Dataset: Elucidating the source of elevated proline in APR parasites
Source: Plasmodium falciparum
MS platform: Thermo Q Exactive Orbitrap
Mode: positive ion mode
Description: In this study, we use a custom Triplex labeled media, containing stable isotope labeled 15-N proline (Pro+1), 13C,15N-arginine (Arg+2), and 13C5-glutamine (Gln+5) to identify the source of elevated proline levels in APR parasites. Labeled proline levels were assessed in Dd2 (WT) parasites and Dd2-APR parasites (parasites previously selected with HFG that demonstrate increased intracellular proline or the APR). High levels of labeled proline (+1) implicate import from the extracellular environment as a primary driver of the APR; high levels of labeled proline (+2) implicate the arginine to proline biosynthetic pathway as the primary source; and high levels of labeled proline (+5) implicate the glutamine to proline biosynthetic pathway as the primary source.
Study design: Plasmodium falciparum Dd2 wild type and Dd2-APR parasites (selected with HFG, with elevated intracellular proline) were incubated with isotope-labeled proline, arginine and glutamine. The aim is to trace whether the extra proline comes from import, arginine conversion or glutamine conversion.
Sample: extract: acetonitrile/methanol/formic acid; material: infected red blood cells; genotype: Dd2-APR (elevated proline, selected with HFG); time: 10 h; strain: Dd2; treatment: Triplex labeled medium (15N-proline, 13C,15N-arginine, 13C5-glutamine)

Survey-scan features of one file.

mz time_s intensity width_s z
216.097 284 1.8e5 11 -
109.101 284 1.3e5 2 -
283.283 284 1.1e5 3 -
651.536 284 7.6e5 3 1
173.021 284 3.1e5 2 -
308.295 284 2.8e5 3 1
742.539 284 2.5e5 5 1
205.928 284 2.1e5 3 -
551.504 284 1.5e5 2 -
589.520 284 6.6e5 4 1
597.489 284 6.3e5 3 1
749.534 284 6.3e5 4 1
623.504 284 5.8e5 3 1
337.274 284 5.7e5 3 -
766.560 284 4.4e5 4 1
747.518 284 2.7e5 4 1
773.533 284 2.4e5 3 1
617.551 284 2.3e5 3 1
155.011 284 2.1e5 3 -
156.066 284 2.0e5 2 -
419.256 284 1.8e5 3 -
137.026 284 1.6e5 2 -
287.237 284 1.3e5 4 -
670.518 284 1.2e5 2 -
449.150 284 1.2e5 2 -
697.480 284 1.1e5 5 -
144.378 284 1.1e5 3 -
313.274 285 6.0e5 4 1
282.279 285 5.7e5 3 -
563.504 285 5.0e5 3 1
775.549 285 4.4e5 5 1
341.306 285 4.1e5 4 1
629.492 285 3.3e5 3 1
98.984 285 2.9e5 2 -
771.516 285 2.6e5 3 1
493.293 285 2.2e5 3 -
74.096 285 2.0e5 112 -
475.283 285 2.0e5 3 1
202.071 285 1.7e5 2 -
764.545 285 1.7e5 5 1
792.575 285 1.5e5 2 -
619.566 285 1.5e5 3 1
655.508 285 2.9e5 2 1
777.564 285 2.4e5 3 1
714.508 285 2.3e5 5 -
97.029 285 2.1e5 11 -
441.241 285 2.0e5 5 -
657.524 285 1.9e5 3 1
587.504 285 1.8e5 2 -
361.274 285 1.7e5 3 -
649.520 285 1.7e5 3 1
613.520 285 1.5e5 2 -
110.522 285 1.2e5 1 -
740.524 285 1.2e5 2 -
577.151 285 1.1e5 2 -
137.828 285 3.8e5 5 -
549.488 285 3.0e5 4 1
720.554 285 2.0e5 5 1
180.087 285 1.6e5 3 -
716.522 285 2.0e5 3 1
615.535 285 1.4e5 4 -
673.479 285 1.3e5 1 -
338.278 285 1.2e5 3 -
119.035 286 2.3e5 2 -
85.028 286 2.3e5 11 -
110.035 286 2.0e5 5 -
691.511 286 1.5e5 6 -
119.086 286 1.2e5 2 -
137.829 286 4.5e5 5 -
136.270 286 4.3e5 5 -
692.523 286 4.0e5 6 -
718.539 286 2.9e5 6 1
228.069 286 2.4e5 181 -
421.272 286 1.3e5 3 -
223.027 286 1.2e5 1 -
214.101 286 2.6e5 2 -
725.512 286 1.7e5 4 1
690.507 286 4.0e5 5 -
393.241 286 1.3e5 5 -
139.050 287 3.5e5 2 -
145.050 287 2.3e5 4 -
198.098 287 2.2e5 4 -
693.526 287 2.0e5 5 -
193.159 287 1.4e5 3 -
183.077 287 1.3e5 5 -
139.046 287 1.6e5 5 -
213.960 287 1.2e5 3 -
187.060 287 1.2e5 4 -
110.522 287 1.2e5 2 -
136.271 288 3.8e5 6 -
139.053 288 1.6e5 2 -
169.050 288 1.4e5 1 -
110.035 288 1.4e5 2 -
650.137 288 1.3e5 4 -
228.196 288 6.0e5 17 1
214.122 288 2.9e5 10 -
673.183 288 2.1e5 4 -
223.082 288 1.7e5 3 -
89.507 288 1.5e5 2 -
149.024 288 7.6e5 240 -
